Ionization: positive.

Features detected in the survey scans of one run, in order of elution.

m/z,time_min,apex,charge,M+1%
695.222,2.61,7.7e3,-,-
671.210,2.61,7.4e3,-,-
715.786,2.61,7.4e3,-,-
670.776,2.61,7.3e3,-,-
695.076,2.61,7.2e3,-,-
840.742,2.61,7.0e3,-,-
642.478,2.61,6.9e3,-,-
782.408,2.61,6.9e3,2,92
835.080,2.61,6.4e3,-,-
642.333,2.61,6.1e3,-,-
950.286,2.61,6.1e3,-,-
834.073,2.61,6.0e3,-,-
749.229,2.61,5.9e3,3,90
621.949,2.61,5.8e3,-,-
695.363,2.61,5.7e3,-,-
792.752,2.61,5.6e3,-,-
671.352,2.61,4.9e3,-,-
840.570,2.61,4.9e3,3,127
642.767,2.61,4.9e3,-,-
619.322,2.61,4.3e3,-,-
798.401,2.61,4.3e3,2,50
587.312,2.61,4.2e3,-,-
831.580,2.61,3.9e3,3,169
783.074,2.61,3.9e3,-,-
552.398,2.61,3.8e3,-,-
998.095,2.61,3.7e3,-,-
625.942,2.61,3.6e3,-,-
749.061,2.61,3.6e3,3,182
950.697,2.61,3.6e3,-,-
626.070,2.61,3.6e3,-,-
695.645,2.61,3.4e3,-,-
713.212,2.61,3.3e3,-,-
720.780,2.61,3.3e3,-,-
697.502,2.61,3.3e3,-,-
670.633,2.61,3.2e3,-,-
552.508,2.61,3.1e3,-,-
587.434,2.61,3.1e3,-,-
697.648,2.61,3.1e3,-,-
562.421,2.61,3.0e3,-,-
538.282,2.61,3.0e3,-,-
713.076,2.61,2.9e3,-,-
837.074,2.61,2.9e3,-,-
684.636,2.61,2.8e3,-,-
844.575,2.61,2.8e3,-,-
448.189,2.61,7.6e3,3,78
642.622,2.61,6.9e3,-,-
749.386,2.61,6.4e3,-,-
694.929,2.61,6.4e3,-,-
749.554,2.61,6.3e3,-,-
587.184,2.61,4.5e3,-,-
715.074,2.61,4.3e3,-,-
594.065,2.61,3.2e3,-,-
625.017,2.61,3.2e3,-,-
177.140,2.61,3.2e3,-,-
171.099,2.61,2.9e3,-,-
745.413,2.62,5.6e3,-,-
373.215,2.62,3.2e3,-,-
392.190,2.62,4.0e3,-,-
442.590,2.62,3.5e3,3,68
574.696,2.63,4.7e3,-,-
574.297,2.63,4.4e3,-,-
677.785,2.63,9.0e3,-,-
677.924,2.63,6.1e3,-,-
456.649,2.63,5.7e3,-,-
457.051,2.63,5.1e3,-,-
574.499,2.63,4.9e3,-,-
646.630,2.63,4.8e3,-,-
646.487,2.63,4.5e3,-,-
570.807,2.63,4.1e3,-,-
789.915,2.63,4.0e3,1,72
754.232,2.63,3.7e3,-,-
948.090,2.63,3.7e3,-,-
592.688,2.63,3.5e3,-,-
570.554,2.63,3.3e3,-,-
677.491,2.64,1.4e4,-,-
677.639,2.64,1.4e4,-,-
790.243,2.64,1.3e4,-,-
677.352,2.64,1.2e4,-,-
593.059,2.64,1.0e4,-,-
592.939,2.64,9.8e3,-,-
790.082,2.64,8.7e3,3,117
790.577,2.64,8.6e3,-,-
733.843,2.64,8.2e3,2,67
592.811,2.64,7.3e3,2,58
593.188,2.64,6.5e3,-,-
502.216,2.64,6.0e3,3,66
677.215,2.64,4.9e3,-,-
507.935,2.64,4.5e3,3,57
320.123,2.64,4.2e3,-,-
646.768,2.64,3.8e3,-,-
565.800,2.64,3.7e3,2,62
565.926,2.64,3.7e3,-,-
678.071,2.64,3.6e3,-,-
566.051,2.64,2.9e3,-,-
754.066,2.64,2.9e3,3,124
948.291,2.64,2.9e3,-,-
752.812,2.64,2.8e3,-,-
507.768,2.64,3.4e3,3,109
519.941,2.64,3.3e3,-,-
190.089,2.65,6.0e3,-,-
